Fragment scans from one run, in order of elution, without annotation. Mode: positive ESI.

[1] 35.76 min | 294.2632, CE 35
strong (>30%): 249.0984

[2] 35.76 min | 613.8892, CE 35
strong (>30%): 554.0118 568.1963
medium (5-30%): 299.7616 436.8661 594.5648 595.9396

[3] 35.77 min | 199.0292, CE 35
strong (>30%): 68.9701 81.0043 83.0006 95.0153 99.8548 107.0216 111.0611 120.9256 157.9949 181.1203

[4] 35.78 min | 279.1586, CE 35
strong (>30%): 204.8771
medium (5-30%): 147.0195 148.8882 261.1367

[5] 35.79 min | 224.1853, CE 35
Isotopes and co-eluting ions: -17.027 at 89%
strong (>30%): 182.8401 206.9657
medium (5-30%): 200.8889 208.1013

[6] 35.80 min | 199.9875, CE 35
strong (>30%): 158.9540

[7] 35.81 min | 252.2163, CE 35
strong (>30%): 207.1080
medium (5-30%): 210.9920 234.1818
weak (<5%): 234.9628

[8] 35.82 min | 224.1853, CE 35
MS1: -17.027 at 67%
strong (>30%): 182.9465 207.0566
medium (5-30%): 206.1496 208.0904
weak (<5%): 200.8751

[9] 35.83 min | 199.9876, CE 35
strong (>30%): 158.9381
weak (<5%): 182.0570

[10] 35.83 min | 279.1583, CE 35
strong (>30%): 149.0408 204.7814
medium (5-30%): 147.0684 261.1336
weak (<5%): 243.2960

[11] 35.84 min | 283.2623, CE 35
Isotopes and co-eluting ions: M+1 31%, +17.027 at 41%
strong (>30%): 247.2571 265.1773
medium (5-30%): 94.9894 108.9779 120.9928 123.0164 135.0455 149.0507 163.1606 241.1711

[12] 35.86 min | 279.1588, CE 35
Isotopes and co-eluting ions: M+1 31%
strong (>30%): 204.8686
medium (5-30%): 146.9750 149.0285 167.0386 204.2240 261.1265
weak (<5%): 221.1486

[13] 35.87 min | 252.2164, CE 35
strong (>30%): 207.1388 210.9678
medium (5-30%): 234.1708 235.1600

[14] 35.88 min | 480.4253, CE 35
strong (>30%): 315.0311 433.7137 434.8842 439.2389 462.2321
medium (5-30%): 314.2027 351.2188 359.0878 361.0403 366.7061

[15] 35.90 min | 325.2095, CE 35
strong (>30%): 268.0890 269.1394

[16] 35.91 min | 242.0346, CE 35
strong (>30%): 200.8952 223.2280 224.2105
medium (5-30%): 109.0531 123.1118 135.1745 137.1387 157.0951 196.9614 205.1871

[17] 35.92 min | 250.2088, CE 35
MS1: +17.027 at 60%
strong (>30%): 174.0224 204.0122 208.9919 231.9851 232.9248
medium (5-30%): 115.0464 115.9008 173.0359 180.1472 187.0357

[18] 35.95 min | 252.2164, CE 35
strong (>30%): 207.1332
medium (5-30%): 210.9346 234.0975 235.1269

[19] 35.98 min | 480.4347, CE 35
strong (>30%): 309.0240 387.9464 416.0603 417.3623 438.8130 463.2312
medium (5-30%): 393.2538 435.3589 445.0642 462.0849

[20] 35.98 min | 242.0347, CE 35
strong (>30%): 200.9199 223.2015 224.2184
medium (5-30%): 108.9527 123.0960 184.9606 196.2056 205.1904 213.8728 225.2302

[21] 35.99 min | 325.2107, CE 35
strong (>30%): 268.0961 269.1366
weak (<5%): 307.0793

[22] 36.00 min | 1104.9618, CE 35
strong (>30%): 1103.3440

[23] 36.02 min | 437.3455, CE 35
strong (>30%): 392.0735
medium (5-30%): 149.0763 391.2666
weak (<5%): 260.8149

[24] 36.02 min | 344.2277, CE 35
strong (>30%): 327.2399

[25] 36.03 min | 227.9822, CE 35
strong (>30%): 186.9057
medium (5-30%): 210.0833
weak (<5%): 209.1379

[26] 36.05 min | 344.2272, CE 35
strong (>30%): 327.2529

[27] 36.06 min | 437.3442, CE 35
strong (>30%): 391.9989
medium (5-30%): 391.0124 396.1750 418.9345

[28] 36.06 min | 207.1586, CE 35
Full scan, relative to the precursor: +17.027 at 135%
strong (>30%): 132.9821 145.0723 151.0349
medium (5-30%): 88.9689 189.1829

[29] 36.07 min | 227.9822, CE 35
strong (>30%): 186.8920
weak (<5%): 191.1839

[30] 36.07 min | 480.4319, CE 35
strong (>30%): 266.9192 368.9131 400.2375 401.8639 434.2402 438.9529 458.2589 461.2829 462.5528 463.2128

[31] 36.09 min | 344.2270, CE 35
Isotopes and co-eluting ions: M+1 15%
strong (>30%): 327.2563

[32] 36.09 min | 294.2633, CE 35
strong (>30%): 249.1353
medium (5-30%): 276.0176

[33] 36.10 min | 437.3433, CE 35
strong (>30%): 391.9433
medium (5-30%): 391.0287

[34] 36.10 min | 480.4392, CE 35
strong (>30%): 292.2009 300.8118 393.0952 418.8598 421.0804 421.8814 438.7564 443.7984 461.5638 462.7680

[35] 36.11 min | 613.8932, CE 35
strong (>30%): 355.8668 358.0754 403.0259 515.3669 570.9156 578.1186 596.1967

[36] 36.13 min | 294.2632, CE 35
strong (>30%): 248.9534
weak (<5%): 276.0626

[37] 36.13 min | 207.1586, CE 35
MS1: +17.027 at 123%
strong (>30%): 133.0597 151.0979
medium (5-30%): 88.9500 145.0939 189.1352

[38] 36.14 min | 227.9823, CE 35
strong (>30%): 186.8492
medium (5-30%): 209.2437 210.1302

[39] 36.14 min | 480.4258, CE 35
strong (>30%): 421.1719 435.0299 461.9181 462.9352
medium (5-30%): 151.0196 154.8075 374.9734 434.0449 436.9044 457.9206

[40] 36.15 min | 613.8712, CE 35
strong (>30%): 356.2341 466.2938 549.1010 591.5425 595.4933
medium (5-30%): 253.9923 283.1797 374.1615 455.1600 577.9873

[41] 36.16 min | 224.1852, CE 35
strong (>30%): 182.8958 207.0668
medium (5-30%): 208.1377
weak (<5%): 200.8984

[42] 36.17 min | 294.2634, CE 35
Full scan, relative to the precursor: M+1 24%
strong (>30%): 249.1297
medium (5-30%): 276.0258
weak (<5%): 252.9860

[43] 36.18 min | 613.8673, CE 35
strong (>30%): 479.4337 533.6343 567.4957 596.1133
medium (5-30%): 329.9552 388.1805 578.1053

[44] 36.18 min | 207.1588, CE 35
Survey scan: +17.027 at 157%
strong (>30%): 133.0551 145.0276 151.0780
medium (5-30%): 88.9734 189.1478

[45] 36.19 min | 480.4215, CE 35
strong (>30%): 435.0875 444.0322 453.8810 461.9541 463.2774 471.1012
medium (5-30%): 344.9600 358.9832 439.1946 444.8759

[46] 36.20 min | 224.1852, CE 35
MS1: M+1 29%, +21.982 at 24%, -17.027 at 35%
strong (>30%): 182.8836 207.0653
medium (5-30%): 208.0731

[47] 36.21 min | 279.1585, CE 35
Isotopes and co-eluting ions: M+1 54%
strong (>30%): 148.9478 204.8680
medium (5-30%): 261.1288
weak (<5%): 221.1080

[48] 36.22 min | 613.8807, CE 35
strong (>30%): 357.1329 420.3447 526.9574 554.9124 567.1232 595.3057
medium (5-30%): 358.1827

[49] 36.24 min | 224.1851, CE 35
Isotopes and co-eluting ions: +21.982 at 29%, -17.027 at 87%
strong (>30%): 182.8325 207.0316
medium (5-30%): 200.8570 208.0340
weak (<5%): 178.0203

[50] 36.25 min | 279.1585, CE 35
strong (>30%): 204.8530
medium (5-30%): 148.9962 167.0326 233.0111 261.2161
weak (<5%): 221.2823

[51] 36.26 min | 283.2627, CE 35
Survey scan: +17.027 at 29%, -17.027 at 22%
strong (>30%): 265.1763
medium (5-30%): 94.9802 107.0093 109.0138 132.9853 135.1747 149.1690 176.9432 241.0687 247.1651

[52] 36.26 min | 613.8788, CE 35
strong (>30%): 356.8512 359.2771 407.1997 417.3515 548.0845 567.7940 571.7335 596.4008

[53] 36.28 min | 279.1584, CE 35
strong (>30%): 204.9491
medium (5-30%): 149.0276 167.0671 221.2022 261.1320

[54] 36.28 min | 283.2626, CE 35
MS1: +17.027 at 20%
strong (>30%): 247.2584 265.1769
medium (5-30%): 95.0396 109.0709 121.0189 132.9936 134.9529 149.1234 237.1017 267.0810

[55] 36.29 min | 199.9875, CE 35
strong (>30%): 158.8831
medium (5-30%): 182.1166

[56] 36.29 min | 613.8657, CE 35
strong (>30%): 282.7621 485.2766 552.9932 567.7006 578.1802 595.9015

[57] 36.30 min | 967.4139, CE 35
strong (>30%): 877.6751 949.0942

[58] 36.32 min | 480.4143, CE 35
strong (>30%): 390.7628 393.0745 443.9727 452.2302 462.4676 464.0595
medium (5-30%): 322.9600 407.2511 438.9083 453.3541

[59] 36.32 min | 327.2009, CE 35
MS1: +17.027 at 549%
strong (>30%): 133.0391 177.0075 221.1061 239.1382 250.9482
medium (5-30%): 175.0147 215.0023 283.2515 285.7505 309.0759

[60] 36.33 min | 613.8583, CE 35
strong (>30%): 553.4402 596.2443
medium (5-30%): 296.9178 331.0919

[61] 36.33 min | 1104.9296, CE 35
strong (>30%): 1076.9578

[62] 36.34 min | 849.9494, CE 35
strong (>30%): 714.3154 805.9367

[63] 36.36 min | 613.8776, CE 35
strong (>30%): 374.2292 485.0302 552.0552 571.0764 577.8514
medium (5-30%): 356.2213 525.5656

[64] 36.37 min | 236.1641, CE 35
strong (>30%): 166.0951
medium (5-30%): 151.0486
weak (<5%): 180.1417

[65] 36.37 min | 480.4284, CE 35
strong (>30%): 418.8006 421.2415 438.6695 442.2794 445.0575 447.6630 453.1563 461.9498 462.7513
medium (5-30%): 449.8236

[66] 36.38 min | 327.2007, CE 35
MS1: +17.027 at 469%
strong (>30%): 133.0670 177.0676 250.9374
medium (5-30%): 174.9156 221.1541 229.2547 239.2151 283.3158 285.7310 309.0808

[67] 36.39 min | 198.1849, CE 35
strong (>30%): 68.9485 80.9924 82.9298 92.9901 95.0056 97.0323 106.9157 111.0282 120.9993
medium (5-30%): 113.9615

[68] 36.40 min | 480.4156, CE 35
strong (>30%): 257.2448 318.2914 342.3928 373.2201 416.9598 438.6719 441.0727 462.4580
medium (5-30%): 283.8990 420.9631

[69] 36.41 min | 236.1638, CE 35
strong (>30%): 166.0653
medium (5-30%): 151.0759

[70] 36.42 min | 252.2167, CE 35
strong (>30%): 207.1304
medium (5-30%): 210.9977 224.1558 234.0620 234.9363
weak (<5%): 182.0939 216.1394

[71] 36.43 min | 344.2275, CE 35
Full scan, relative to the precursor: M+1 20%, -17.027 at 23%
strong (>30%): 327.1762

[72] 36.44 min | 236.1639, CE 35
strong (>30%): 165.9798
medium (5-30%): 151.0125

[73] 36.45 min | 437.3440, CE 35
strong (>30%): 391.9195
weak (<5%): 150.0473 396.1101

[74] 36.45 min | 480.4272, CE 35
strong (>30%): 396.1419 421.3827 433.7798 462.0322
medium (5-30%): 408.2092 435.1932 439.0343 460.2313 463.0783

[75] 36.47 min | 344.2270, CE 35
strong (>30%): 327.1895

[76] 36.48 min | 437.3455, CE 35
strong (>30%): 392.1259
medium (5-30%): 148.8280 391.3039 419.1878
weak (<5%): 201.1675

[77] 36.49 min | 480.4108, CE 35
strong (>30%): 382.0406 417.0694 436.1858 439.1228 462.2774
medium (5-30%): 333.3163 391.2213 434.2610

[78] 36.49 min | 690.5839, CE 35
strong (>30%): 536.2711 619.2473 669.6588 671.2399 672.9380 675.9694
medium (5-30%): 547.8693

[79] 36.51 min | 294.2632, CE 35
strong (>30%): 249.0629
weak (<5%): 253.0103

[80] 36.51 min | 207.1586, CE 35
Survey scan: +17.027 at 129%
strong (>30%): 133.0735 151.0697
medium (5-30%): 89.0330 145.0440 189.1679

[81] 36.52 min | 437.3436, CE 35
strong (>30%): 391.8878

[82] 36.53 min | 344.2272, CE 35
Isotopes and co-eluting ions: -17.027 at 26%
strong (>30%): 327.2307

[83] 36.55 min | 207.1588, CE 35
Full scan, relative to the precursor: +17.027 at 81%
strong (>30%): 133.0705 145.0463 151.0498
medium (5-30%): 88.9666 189.1117

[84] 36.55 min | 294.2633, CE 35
strong (>30%): 249.1323

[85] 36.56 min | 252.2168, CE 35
strong (>30%): 207.0392
medium (5-30%): 211.0191 228.9798 234.0454

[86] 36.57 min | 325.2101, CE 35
strong (>30%): 268.0463 269.1485
weak (<5%): 278.9053

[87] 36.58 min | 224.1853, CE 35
strong (>30%): 182.8679 207.0893
medium (5-30%): 200.8589 206.2144 208.0217

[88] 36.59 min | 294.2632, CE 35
strong (>30%): 249.0328
weak (<5%): 275.9991

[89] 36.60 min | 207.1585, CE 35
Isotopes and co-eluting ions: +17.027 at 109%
strong (>30%): 133.0616 144.9866 151.0598
medium (5-30%): 89.0235 189.1956

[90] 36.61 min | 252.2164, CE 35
strong (>30%): 207.1033 210.9530
medium (5-30%): 224.0586 234.1603 235.2386
weak (<5%): 150.9756 228.8243

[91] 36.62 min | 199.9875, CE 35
strong (>30%): 158.8346

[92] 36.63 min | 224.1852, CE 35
strong (>30%): 182.9498 206.9947
medium (5-30%): 200.8038 208.0138

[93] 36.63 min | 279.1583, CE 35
strong (>30%): 148.9847 204.7746
medium (5-30%): 166.9387 261.1256
weak (<5%): 221.1712 235.0799 243.0136

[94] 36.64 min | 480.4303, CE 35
strong (>30%): 251.1799 292.9359 393.4814 408.0558 418.7665 421.0442 434.9507 438.8325 443.9853 461.8620

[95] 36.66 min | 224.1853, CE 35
strong (>30%): 182.9095 206.9961
weak (<5%): 200.8649 208.0781

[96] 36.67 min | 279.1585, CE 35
strong (>30%): 148.9658 204.8557
medium (5-30%): 166.8565 204.2474 243.1540 261.1257

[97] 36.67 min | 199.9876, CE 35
strong (>30%): 158.8446

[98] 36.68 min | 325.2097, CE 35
strong (>30%): 268.1767 269.2105

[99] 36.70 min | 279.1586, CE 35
strong (>30%): 204.9524
medium (5-30%): 148.9609 261.3262
weak (<5%): 167.0118

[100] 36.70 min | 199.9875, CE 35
strong (>30%): 158.8677

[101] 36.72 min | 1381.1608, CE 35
strong (>30%): 1246.3464

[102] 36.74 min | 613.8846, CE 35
strong (>30%): 282.9466 355.3420 497.0405 575.5002

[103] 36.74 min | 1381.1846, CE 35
strong (>30%): 1324.8331

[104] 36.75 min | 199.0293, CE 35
strong (>30%): 68.9408 81.0050 82.9995 94.9906 96.9559 107.0387 111.0153 121.0504 157.9358 181.1538

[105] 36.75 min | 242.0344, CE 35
strong (>30%): 200.8511 224.1660
medium (5-30%): 94.9468 109.0213 121.0571 171.0369 195.1670 223.2216 232.8540
weak (<5%): 135.1378

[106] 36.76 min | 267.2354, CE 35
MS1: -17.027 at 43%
strong (>30%): 235.0007 249.1918 250.1810 250.9699
medium (5-30%): 83.1102 109.0556 153.1011 169.0932 211.1151 231.2253

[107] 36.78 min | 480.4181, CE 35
strong (>30%): 227.0241 265.2565 281.0359 417.9095 421.0804 435.7567 444.0151 457.0161 461.9764 463.0230

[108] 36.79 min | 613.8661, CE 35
strong (>30%): 440.9735 561.7703 572.9918
medium (5-30%): 269.1383 356.9205 566.1230

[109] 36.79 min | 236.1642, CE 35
strong (>30%): 165.9968
medium (5-30%): 151.0754

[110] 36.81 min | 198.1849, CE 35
strong (>30%): 68.9658 81.0309 83.0222 92.9965 94.9624 96.9917 99.9369 107.0395 111.0678 121.0562

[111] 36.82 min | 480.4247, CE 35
strong (>30%): 255.2859 257.2496 331.9420 379.1933 399.3777 420.9103 444.1655 445.2970 462.2105 464.5068

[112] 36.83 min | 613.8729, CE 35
strong (>30%): 488.9039 555.0429 568.2618 572.0379 597.0216 599.0328

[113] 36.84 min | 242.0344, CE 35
strong (>30%): 200.9343 223.1447 224.1506
medium (5-30%): 123.1028 135.0230 180.1535 197.0067 205.1642 206.2372 213.8790

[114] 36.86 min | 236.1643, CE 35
strong (>30%): 166.0450
medium (5-30%): 150.9364

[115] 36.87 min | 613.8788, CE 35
strong (>30%): 223.0905 357.1520 502.2884 555.1741 570.3733
medium (5-30%): 539.9305 541.9770 547.9301 557.0598

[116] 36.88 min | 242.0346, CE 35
strong (>30%): 200.8514 223.0017
medium (5-30%): 109.0567 123.1396 135.1092 185.0811 198.1550 204.9972 206.0941 224.1274

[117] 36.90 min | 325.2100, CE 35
strong (>30%): 268.1898 269.1560
weak (<5%): 278.8128 307.2321

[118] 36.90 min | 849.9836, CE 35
strong (>30%): 765.3986 790.6746 804.1987

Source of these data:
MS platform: LTQ-FT (Thermo Fisher Scientific)
Run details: a blank or control run
Data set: LC-MS analysis of parsley
